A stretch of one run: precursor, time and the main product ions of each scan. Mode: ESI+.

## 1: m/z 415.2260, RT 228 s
89.061/100
96.008/3
98.102/4
99.050/3
131.049/5
133.080/19
133.087/34
134.069/3
134.089/5
156.144/3
168.138/4
177.116/5
182.026/5
183.157/4
193.054/4
235.149/5
241.075/5
281.075/3
289.107/4
328.116/3
334.090/4
380.185/3
397.179/4
398.102/5
398.207/3
415.223/6

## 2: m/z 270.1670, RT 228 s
71.055/10
73.026/6
91.054/6
95.090/6
97.032/10
98.978/6
111.046/8
112.114/100
115.049/18
117.070/7
119.081/6
123.082/7
140.141/15
151.078/14
152.061/7
153.064/7
153.097/8
161.061/8
164.065/8
167.086/7
170.073/6
183.096/6
185.050/8
188.986/7
189.070/8
189.087/9
192.159/15
196.076/23
200.075/8
215.141/7
218.081/22
224.149/6
238.122/8
245.099/7
252.120/13
253.045/15

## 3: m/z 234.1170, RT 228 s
58.067/5
79.052/6
79.057/15
83.087/27
91.058/5
106.066/26
107.049/67
107.087/9
108.053/8
108.066/7
116.950/5
116.962/6
117.046/9
129.066/5
132.095/8
135.044/100
135.052/30
135.123/5
136.045/28
136.968/8
138.049/5
138.057/5
148.109/6
150.092/5
153.012/5
153.071/13
160.070/5
161.063/9
163.098/5
171.126/18
185.994/11
200.000/5
202.086/5
216.027/12
216.038/13
217.101/5

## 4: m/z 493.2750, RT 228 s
97.036/17
135.078/19
149.028/28
152.055/26
177.049/15
193.091/17
195.071/17
201.055/17
208.029/15
209.048/16
223.062/26
224.065/15
235.140/16
241.146/19
243.030/17
247.121/15
247.140/15
250.149/15
261.847/17
263.102/33
282.150/22
284.068/16
295.119/15
299.168/22
302.237/21
350.220/17
373.028/25
379.274/100
405.156/24
411.181/21
413.145/16
428.861/27
435.036/20
448.224/17
476.156/28
476.248/25

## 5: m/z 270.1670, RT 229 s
81.070/11
83.089/7
95.087/10
95.095/4
100.110/4
105.068/4
112.112/100
113.112/3
120.076/6
129.061/4
135.034/5
137.998/4
140.034/3
140.044/3
145.011/4
146.114/4
152.112/6
152.147/4
157.083/3
159.125/17
162.015/5
172.086/5
183.029/4
184.096/3
188.107/10
189.061/6
196.111/5
197.098/4
208.092/13
211.157/4
221.118/5
225.059/4
225.862/3
228.129/4
249.150/5
266.110/4

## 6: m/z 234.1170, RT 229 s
77.037/4
79.053/15
95.030/5
106.065/10
106.073/5
107.047/41
107.054/25
107.061/9
108.056/3
117.038/5
123.082/6
125.038/9
133.111/8
135.046/100
136.053/7
145.018/4
146.098/4
147.120/7
150.054/4
153.058/4
153.074/3
159.042/4
169.066/6
175.108/3
178.076/5
178.129/3
188.143/4
193.112/7
216.032/5

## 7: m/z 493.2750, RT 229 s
95.093/18
99.053/13
131.076/7
164.069/12
180.104/8
189.128/8
202.123/14
207.117/8
213.114/9
221.781/8
223.063/29
225.058/8
234.040/7
236.099/7
253.114/30
256.030/8
262.158/14
266.187/8
294.121/8
324.225/10
338.157/9
349.201/8
360.186/16
379.273/100
379.289/20
380.278/15
393.126/8
401.275/8
424.205/12
427.133/8
440.334/8
441.118/16
449.223/10
459.249/14
465.201/7
476.287/45

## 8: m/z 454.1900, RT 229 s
108.064/54
108.080/47
121.032/33
149.114/25
154.050/26
181.071/37
190.015/27
209.061/57
213.137/32
214.041/27
224.076/34
225.004/25
228.091/49
240.164/32
249.053/37
255.182/74
256.205/100
275.175/38
277.151/29
280.173/28
299.133/26
303.111/38
305.148/38
315.657/85
337.097/26
338.005/26
356.741/27
361.660/78
366.963/29
391.224/42
393.186/37
410.264/27
415.018/36
420.251/29
436.156/46
436.310/26

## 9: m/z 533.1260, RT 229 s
108.091/4
211.081/5
211.147/4
217.064/3
227.050/31
227.062/15
245.055/4
245.064/5
274.125/3
281.865/5
317.068/3
328.131/5
329.084/100
329.105/12
330.085/15
390.130/3
414.073/3
524.826/5

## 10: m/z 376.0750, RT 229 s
99.011/15
105.001/8
120.087/9
149.026/9
156.146/10
157.145/7
166.151/8
170.119/8
172.042/14
174.156/9
192.029/8
196.128/27
196.140/8
202.055/11
215.091/7
222.030/13
222.161/11
240.028/10
244.123/8
250.152/22
266.147/14
278.133/100
278.145/96
279.139/27
279.150/9
279.165/9
288.057/9
293.225/8
315.167/8
319.188/9
333.248/11
334.185/11
335.141/11
358.140/14
358.196/8
359.215/11

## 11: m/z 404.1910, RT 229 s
85.037/22
126.054/30
126.063/29
127.076/16
143.069/69
154.012/20
182.096/24
202.043/23
204.039/23
208.131/78
221.179/34
226.196/27
229.070/19
230.066/22
244.074/24
244.159/18
249.018/18
253.100/18
259.123/18
275.121/29
287.093/56
288.122/49
291.192/22
305.153/18
306.090/16
311.174/41
343.169/38
344.218/19
361.151/18
363.109/47
368.208/37
368.289/35
375.120/19
386.211/100
386.238/29
387.219/30

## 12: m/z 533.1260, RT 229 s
110.074/6
115.043/4
148.080/4
159.045/3
174.036/3
176.093/4
222.097/4
222.886/3
227.055/65
245.058/3
269.055/6
277.069/5
280.118/3
291.117/7
329.086/100
330.085/14
330.094/3
334.167/4
349.198/4
350.218/4
362.090/3
384.082/4
387.052/4
413.713/4
421.493/8
423.675/4
431.142/5
443.228/4
469.142/4
469.188/4
479.311/7
488.157/3
502.738/4
508.168/5
512.800/5
516.234/10

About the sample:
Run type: blank
Study: CoverCrop RootExudates LCMS/MS DDA
